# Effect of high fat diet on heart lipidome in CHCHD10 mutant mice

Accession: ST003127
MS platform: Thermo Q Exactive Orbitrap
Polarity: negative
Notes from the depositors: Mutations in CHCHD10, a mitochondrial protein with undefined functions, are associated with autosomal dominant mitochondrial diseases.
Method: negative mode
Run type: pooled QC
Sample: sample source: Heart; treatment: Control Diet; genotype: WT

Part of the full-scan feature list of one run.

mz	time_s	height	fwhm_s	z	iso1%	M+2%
830.6731	1296	9.0e4	7	-	-	-
815.5540	1296	8.9e4	6	-	-	-
885.7064	1297	4.5e5	10	1	74	-
1350.1648	1297	8.6e4	8	1	96	-
778.5676	1298	6.5e5	9	1	59	12
938.6855	1298	3.5e5	8	1	65	-
798.5633	1298	1.2e5	10	-	-	-
902.6970	1298	1.0e5	10	-	-	-
623.5746	1298	4.1e5	8	1	42	-
864.6641	1298	1.1e5	8	-	-	-
618.5807	1299	4.6e5	9	1	44	12
848.6950	1299	3.3e5	8	-	-	-
720.3709	1299	1.2e5	8	-	-	-
732.5762	1300	8.8e5	10	1	45	18
874.6996	1300	4.0e5	8	1	49	-
805.6688	1300	3.8e5	10	1	72	25
686.5767	1300	3.8e5	10	1	37	15
684.5875	1300	2.1e5	10	-	-	-
703.5657	1300	1.2e5	10	1	70	-
677.5456	1300	1.1e5	13	-	-	-
891.6852	1300	9.4e4	8	-	-	-
763.5079	1300	8.7e4	12	-	-	-
1033.7471	1302	3.6e5	13	1	77	31
1011.6398	1302	9.4e4	11	-	-	-
910.6618	1302	8.6e4	8	-	-	-
799.6645	1303	8.6e5	9	1	58	17
944.6680	1303	7.5e5	12	-	-	-
749.5882	1303	7.1e5	8	1	70	18
996.6702	1303	3.2e5	13	-	-	-
943.6518	1303	2.8e5	10	-	-	-
918.6544	1303	2.3e5	12	-	-	-
989.6505	1303	2.0e5	10	1	58	-
973.6704	1303	1.9e5	11	1	75	-
1547.3796	1303	1.7e5	6	-	-	-
214.9255	1303	1.3e5	8	-	-	-
1076.7710	1303	1.2e5	6	1	59	-
1007.6215	1303	1.2e5	8	1	66	59
1543.3839	1303	1.1e5	6	-	-	-
1004.6171	1303	1.0e5	9	1	81	-
920.6512	1303	9.1e4	10	-	-	-
1000.7709	1303	6.1e5	10	1	63	21
911.6601	1303	2.0e5	11	1	84	-
1544.3836	1303	1.8e5	6	1	125	84
1063.6556	1303	1.3e5	12	1	54	-
1058.6432	1303	8.8e4	4	-	-	-
678.5482	1303	8.0e4	6	-	-	-
1561.3730	1304	8.8e4	6	1	139	108
1464.9641	1304	8.6e4	17	-	-	-
986.6416	1304	8.1e4	12	-	-	-
995.6665	1304	6.0e5	12	-	-	-
1046.6286	1304	1.1e5	12	-	-	-
758.6079	1305	7.6e5	7	1	45	13
945.6728	1305	3.5e5	12	1	34	-
1012.6559	1305	2.4e5	12	1	51	-
783.6103	1305	2.1e5	20	-	-	-
1068.7565	1305	1.4e5	12	1	77	-
997.6758	1305	1.2e5	11	-	-	-
917.6504	1306	4.5e5	11	-	-	-
934.6397	1306	2.0e5	13	1	51	51
919.6488	1306	1.5e5	12	-	-	-
985.6368	1306	1.3e5	13	-	-	-
962.6620	1306	1.0e5	11	-	-	-
1052.7695	1306	2.7e5	9	1	91	40
914.6873	1307	6.1e5	9	1	53	20
961.6590	1308	2.1e5	15	-	-	-
872.6842	1310	5.4e5	8	1	49	-
710.6315	1310	6.5e5	9	1	55	15
727.6214	1310	5.3e5	8	1	53	12
1057.7489	1310	4.8e5	9	1	64	-
826.6349	1310	4.1e5	9	1	53	15
377.2728	1310	1.0e5	54	-	-	-
700.6023	1311	2.1e5	8	-	-	-
894.6215	1312	9.4e4	18	1	62	-
1084.7693	1312	8.5e4	10	1	53	-
765.6255	1312	1.4e5	12	1	53	-
784.6221	1312	1.3e5	23	1	47	-
640.5895	1313	6.2e5	8	1	46	10
657.5805	1313	3.3e5	7	1	47	-
702.6090	1313	2.1e5	12	1	28	-
791.6409	1313	1.1e5	12	1	58	-
850.6335	1314	9.0e5	8	1	51	16
800.6186	1314	8.6e5	8	1	51	14
771.6397	1314	2.4e5	9	1	55	14
1083.7637	1314	1.1e5	10	-	-	-
868.6062	1314	1.0e5	8	-	-	-
885.5959	1314	8.7e4	7	-	-	-
701.6056	1315	4.7e5	13	-	-	-
704.6207	1315	2.8e5	9	1	50	14
674.5864	1315	1.8e5	10	-	-	-
985.7468	1315	1.2e5	9	-	-	-
709.6098	1315	8.1e4	9	-	-	-
918.6184	1316	1.1e5	6	1	50	-
686.6217	1316	8.1e4	11	-	-	-
720.5765	1316	4.2e5	8	1	44	15
766.5675	1316	3.8e5	7	1	62	17
606.5813	1316	2.8e5	8	1	42	10
721.6112	1316	1.8e5	8	1	44	-
793.6690	1317	2.0e5	7	1	45	15
731.4485	1317	8.2e4	7	1	39	52
684.6154	1317	6.5e5	11	-	-	-
902.6864	1317	1.5e5	8	1	57	-
675.5901	1319	8.2e4	11	-	-	-
873.6758	1320	4.4e5	5	1	73	-
685.6186	1320	3.0e5	12	-	-	-
930.6979	1320	8.7e4	7	-	-	-
862.7100	1321	5.8e5	9	1	27	6
746.5924	1321	3.1e5	7	1	60	18
792.5839	1321	2.6e5	8	1	58	-
924.6755	1321	2.2e5	8	1	78	21
632.5960	1321	1.9e5	9	1	46	12
1541.9481	1321	1.6e5	9	1	79	-
819.6850	1321	1.5e5	7	1	53	-
746.5140	1321	1.2e5	45	-	-	-
879.6998	1321	1.2e5	9	-	-	-
997.7685	1321	8.9e4	5	-	-	-
846.6576	1321	4.9e5	7	1	54	47
890.6978	1321	3.7e5	7	-	-	-
941.6970	1321	2.2e5	9	1	50	-
1150.7996	1321	9.5e4	13	-	-	-
778.6686	1322	2.8e5	8	-	-	-
875.7139	1323	2.5e5	9	1	25	-
591.5806	1324	1.6e5	7	1	36	-
779.6727	1324	1.2e5	8	-	-	-
396.1462	1324	8.5e4	28	-	-	-
1594.9748	1324	8.3e4	6	-	-	-
1591.9642	1325	3.5e5	8	1	98	62
1149.7956	1325	1.2e5	11	-	-	-
1077.7356	1325	2.8e5	8	1	61	23
848.6780	1325	2.6e5	8	-	-	-
1094.7256	1325	2.3e5	8	1	80	28
1391.9014	1325	1.3e5	12	-	-	-
917.7751	1325	1.2e5	8	-	-	-
903.7604	1325	1.2e5	11	1	56	-
714.6078	1325	8.7e4	11	-	-	-
212.8495	1325	8.5e4	9	-	-	-
983.7335	1326	3.2e5	8	1	67	-
731.5990	1326	1.5e5	9	1	44	-
1123.7800	1326	1.4e5	8	1	60	-
658.5847	1326	1.1e5	4	-	-	-
754.6572	1326	9.2e4	9	-	-	-
865.6714	1326	8.3e4	13	1	65	-
1067.7066	1327	8.7e4	7	1	82	66
325.1842	1328	9.0e5	50	1	20	-
1028.7696	1328	7.3e5	7	1	63	-
340.2030	1328	1.3e5	23	-	-	-
601.8959	1328	1.0e5	18	-	-	-
628.5443	1328	1.0e5	6	-	-	-
311.1687	1329	8.8e5	53	1	20	6
297.1529	1329	3.2e5	38	-	-	-
265.1479	1329	1.6e5	22	-	-	-
1392.9044	1329	1.0e5	14	-	-	-
797.3838	1329	2.6e5	6	-	-	-
852.6480	1329	1.4e5	7	1	59	-
1035.7641	1330	6.9e5	12	1	64	30
634.8816	1330	4.4e5	16	1	45	33
1054.7853	1330	4.0e5	7	1	71	33
602.8918	1330	2.1e5	18	-	-	-
632.8866	1330	2.0e5	19	-	-	-
1059.7642	1330	1.6e5	11	1	80	53
600.8963	1330	1.1e5	15	-	-	-
846.6799	1330	1.0e5	8	-	-	-
248.9218	1330	8.6e4	28	-	-	-
807.4574	1330	8.0e4	3	-	-	-
633.8856	1331	2.3e5	18	-	-	-
814.6328	1331	2.2e5	8	1	71	-
824.4962	1331	1.4e5	7	1	48	36
873.6423	1331	1.2e5	13	-	-	-
810.6387	1331	1.1e5	10	1	45	-
688.6022	1331	1.0e5	7	1	52	-
823.4975	1331	8.8e4	4	-	-	-
879.5955	1331	8.8e4	32	-	-	-
821.4961	1331	8.7e4	6	-	-	-
830.5929	1331	8.3e4	41	-	-	-
806.5974	1332	4.9e5	10	1	58	20
833.7001	1332	4.0e5	7	1	64	17
958.7904	1332	2.9e5	11	1	66	-
638.5718	1332	2.6e5	13	1	50	-
972.8063	1332	2.6e5	10	1	74	24
822.4959	1332	8.4e4	7	-	-	-
1517.9467	1333	6.1e5	10	1	86	-
890.6862	1333	5.4e5	9	1	50	-
646.6114	1333	4.5e5	11	1	48	-
784.6226	1333	3.9e5	9	1	59	-
698.6307	1333	3.7e5	10	-	-	-
1515.9298	1333	2.3e5	10	1	116	-
715.6178	1333	1.8e5	13	1	53	-
850.5622	1333	1.5e5	28	-	-	-
944.7743	1333	1.2e5	12	-	-	-
788.5216	1333	9.2e4	13	-	-	-
907.6777	1333	8.9e4	5	1	64	-
826.5613	1333	8.0e4	11	-	-	-
916.7017	1335	7.0e5	10	1	54	21
986.8217	1335	1.7e5	11	1	64	32
1085.7798	1335	1.4e5	9	-	-	-
933.6921	1335	9.4e4	5	-	-	-
886.7542	1335	9.0e4	8	-	-	-
719.6398	1335	8.8e4	5	-	-	-
795.4801	1335	8.8e4	8	-	-	-
807.6832	1336	5.9e5	8	1	48	14
946.7904	1336	4.7e5	8	1	73	26
760.6082	1336	4.4e5	11	-	-	-
1367.9017	1336	4.4e5	10	1	104	45
960.8047	1336	3.6e5	9	1	63	21
758.6064	1336	2.1e5	8	1	51	-
1417.9161	1336	2.0e5	14	-	-	-
797.4811	1336	1.1e5	6	-	-	-
603.8923	1336	1.1e5	14	-	-	-
796.4800	1336	1.0e5	6	-	-	-
718.5725	1336	9.7e4	9	-	-	-
1582.9206	1336	8.5e4	5	1	77	-
932.7752	1336	4.7e5	9	1	73	30
918.7594	1336	1.8e5	8	1	69	-
771.4793	1336	1.3e5	11	2	69	-
667.5611	1336	1.2e5	8	-	-	-
878.6644	1336	1.2e5	6	1	63	-
765.5219	1336	1.2e5	8	-	-	-
798.4805	1336	1.1e5	8	-	-	-
892.6938	1336	9.2e4	12	-	-	-
696.6324	1336	8.1e4	12	-	-	-
1004.7695	1337	4.2e5	6	1	47	-
699.6344	1337	1.5e5	11	1	23	-
676.6246	1337	1.4e5	8	-	-	-
718.6370	1337	1.4e5	8	-	-	-
1086.7823	1337	1.1e5	10	1	30	-
734.5918	1338	7.3e5	8	1	46	14
780.5819	1338	7.1e5	9	1	58	21
887.7228	1338	5.7e5	8	1	53	18
1030.7836	1338	2.6e5	8	1	52	-
624.5937	1338	2.4e5	8	1	56	-
761.6121	1338	2.0e5	13	1	33	-
1418.9204	1338	1.6e5	14	-	-	-
761.5269	1338	1.1e5	7	-	-	-
748.4025	1338	1.1e5	6	1	49	-
871.7074	1338	8.0e4	5	-	-	-
786.6347	1338	2.3e5	12	1	43	-
997.7265	1338	1.1e5	5	1	78	-
1482.9529	1338	1.1e5	4	-	-	-
648.6176	1338	9.4e4	3	-	-	-
870.7045	1338	9.0e4	8	-	-	-
650.6096	1339	4.3e5	9	1	43	-
731.5987	1339	9.9e4	5	-	-	-
1393.9170	1340	7.5e5	9	1	78	40
1569.9777	1341	6.1e5	8	1	87	55
1593.9781	1341	3.3e5	7	1	82	46
714.6075	1341	2.2e5	7	-	-	-
1441.9134	1341	1.5e5	6	1	86	-
1541.9464	1341	2.2e5	6	1	88	-
1014.7800	1341	8.5e4	10	-	-	-
1481.9490	1341	8.4e4	5	-	-	-
1491.9301	1342	3.5e5	4	1	87	-
1443.9326	1343	8.7e5	8	1	89	-
1467.9276	1343	6.3e5	5	1	80	-
1013.7733	1343	2.1e5	13	-	-	-
1530.9220	1343	8.3e4	4	1	96	-
1581.9349	1344	9.8e4	6	-	-	-
1535.9235	1344	9.4e4	12	-	-	-
654.6036	1344	8.9e4	9	-	-	-
670.5846	1345	7.6e5	12	1	51	-
632.9367	1345	8.2e4	6	-	-	-
985.7473	1346	4.6e5	7	1	62	24
1039.7916	1346	1.1e5	7	-	-	-
828.6488	1346	7.3e5	8	1	57	17
1012.7695	1346	4.4e5	13	-	-	-
236.1051	1346	1.8e5	16	1	12	-
1496.2184	1346	1.7e5	6	-	-	-
289.0565	1346	1.6e5	52	-	-	-
738.6623	1346	8.1e4	6	-	-	-
695.6383	1347	5.7e5	7	1	30	-
374.2446	1347	1.7e5	9	-	-	-
373.9940	1347	1.7e5	8	-	-	-
1028.7704	1347	1.4e5	8	1	64	-
1533.9187	1347	1.4e5	8	1	105	-
706.6352	1347	9.0e5	11	1	45	-
293.1761	1347	5.6e5	455	-	-	-
479.1607	1347	1.1e5	13	-	-	-
481.3317	1347	1.0e5	15	-	-	-
1595.8841	1347	9.3e4	8	-	-	-
221.1543	1348	1.3e5	16	-	-	-
481.1614	1348	1.4e5	13	-	-	-
309.1707	1348	1.1e5	29	-	-	-
453.2871	1349	1.9e5	22	-	-	-
722.4705	1349	1.0e5	4	-	-	-
747.4790	1349	7.1e5	11	2	91	-
669.6235	1349	4.4e5	7	1	25	-
1166.9900	1349	1.2e5	16	-	-	-
1145.7993	1349	8.2e4	7	2	118	-
1407.9322	1349	8.1e4	10	-	-	-
377.2722	1349	8.0e4	6	-	-	-
712.6462	1350	6.8e5	9	-	-	-
1433.9483	1350	4.2e5	8	1	83	48
1369.9166	1350	3.8e5	8	1	91	45
763.6041	1350	1.7e5	7	1	76	-
708.6419	1350	1.3e5	9	-	-	-
1580.9241	1350	1.2e5	9	-	-	-
714.6526	1350	8.2e4	5	-	-	-
1011.7633	1350	5.0e5	12	-	-	-
1037.7793	1350	3.2e5	9	1	73	35
1568.9616	1350	1.2e5	5	-	-	-
1151.8100	1350	1.1e5	6	1	75	-
1146.8002	1350	1.1e5	3	-	-	-
672.5885	1351	2.1e5	6	1	70	-
794.5970	1351	1.2e5	5	-	-	-
407.2814	1351	1.1e5	16	-	-	-
634.6112	1352	5.1e5	5	1	45	-
713.6496	1352	4.1e5	8	-	-	-
1056.8008	1352	2.4e5	5	1	66	32
1526.9954	1352	1.2e5	8	-	-	-
760.7630	1352	1.2e5	9	-	-	-
748.6071	1352	1.0e5	5	-	-	-
223.0278	1352	8.9e4	7	-	-	-
1418.9222	1352	8.4e4	6	-	-	-
879.5961	1352	8.3e4	4	-	-	-
1483.9605	1353	2.8e5	9	1	95	42
1572.9951	1353	2.5e5	9	1	67	-
664.6246	1353	2.1e5	6	-	-	-
759.7596	1353	1.5e5	8	-	-	-
294.1787	1353	1.4e5	19	-	-	-
480.1629	1353	1.0e5	5	-	-	-
473.2821	1353	2.2e5	15	1	36	-
1550.9976	1353	1.0e5	6	-	-	-
602.8905	1353	9.5e4	4	-	-	-
735.9804	1354	2.4e5	6	-	-	-
879.4574	1354	1.7e5	10	-	-	-
689.0050	1354	1.4e5	21	-	-	-
760.4868	1354	1.4e5	8	-	-	-
710.4713	1356	5.0e5	4	2	85	-
581.5259	1356	2.9e5	12	-	-	-
361.9940	1357	6.5e5	9	2	43	-
362.2449	1357	6.4e5	9	-	-	-
1453.9882	1357	5.3e5	9	-	-	-
735.4782	1357	3.7e5	7	-	-	-
779.5981	1357	3.9e5	6	1	68	-
1432.9375	1357	2.6e5	4	-	-	-
361.8724	1358	2.6e5	2	-	-	-
1449.7264	1358	2.4e5	4	2	127	-
362.1183	1358	1.0e5	10	-	-	-
1447.7196	1359	6.1e5	3	-	-	-
242.1757	1359	1.0e5	11	-	-	-
1446.5159	1360	1.9e5	5	-	-	-
833.4654	1360	2.5e5	7	-	-	-
1118.1967	1360	2.1e5	5	-	-	-
1459.9589	1360	1.6e5	7	-	-	-
1032.7988	1360	1.0e5	6	-	-	-
748.4858	1361	6.6e5	9	2	104	-
1119.1997	1361	2.8e5	7	-	-	-
1130.1999	1361	1.7e5	4	1	113	-
474.2855	1361	8.2e4	7	-	-	-
695.4661	1363	1.3e5	7	-	-	-
698.6121	1365	3.0e5	12	-	-	-
1438.9740	1365	2.2e5	8	-	-	-
233.1539	1365	1.6e5	6	-	-	-
1039.7941	1365	1.4e5	9	1	102	-
849.4685	1365	1.3e5	7	-	-	-
776.4336	1365	1.1e5	5	-	-	-
711.6256	1365	9.4e5	8	1	49	-
648.6264	1365	4.8e5	5	1	44	-
1519.9543	1365	3.3e5	7	-	-	-
690.0055	1365	2.8e5	282	-	-	-
1473.7844	1365	2.7e5	7	-	-	-
1409.9520	1365	2.7e5	7	1	83	-
720.6513	1365	2.4e5	10	1	52	-
1266.9865	1365	2.2e5	5	-	-	-
749.9938	1365	1.7e5	7	-	-	-
761.4936	1365	1.7e5	7	-	-	-
684.6066	1366	5.2e5	5	1	44	-
1461.9794	1366	4.4e5	11	-	-	-
634.8810	1366	1.4e5	12	-	-	-
294.1785	1366	1.4e5	4	-	-	-
368.4977	1366	1.3e5	7	-	-	-
831.8177	1366	1.3e5	4	-	-	-
1550.0028	1367	6.2e5	8	1	62	-
653.6279	1367	3.6e5	5	-	-	-
479.1606	1367	1.6e5	10	-	-	-
762.6224	1367	1.0e5	3	-	-	-
678.6401	1367	4.6e5	9	1	47	-
1013.7786	1367	4.4e5	7	-	-	-
699.6155	1367	1.6e5	6	-	-	-
633.8848	1367	8.4e4	11	-	-	-
759.7595	1367	8.3e4	3	-	-	-
1462.9821	1368	4.8e5	7	1	39	-
1400.9569	1368	3.4e5	9	-	-	-
857.4734	1368	1.1e5	4	-	-	-
686.6055	1368	1.4e5	2	-	-	-
1420.9370	1368	1.3e5	4	-	-	-
1511.9938	1368	1.0e5	6	1	118	-
652.6248	1369	5.0e5	8	-	-	-
1014.7821	1369	3.1e5	7	-	-	-
1371.9326	1369	1.7e5	9	-	-	-
632.9375	1369	1.0e5	7	-	-	-
1533.9333	1369	1.1e5	4	-	-	-
1449.7347	1370	3.7e5	3	-	-	-
362.4976	1370	3.4e5	10	-	-	-
362.7486	1370	3.2e5	10	-	-	-
711.4789	1370	2.5e5	4	-	-	-
236.1056	1370	1.7e5	231	-	-	-
1448.5194	1370	1.4e5	10	-	-	-
1451.4419	1370	1.6e5	6	-	-	-
215.0098	1371	3.5e5	74	-	-	-
1450.2216	1371	3.0e5	10	-	-	-
1455.9712	1372	7.5e5	9	1	90	-
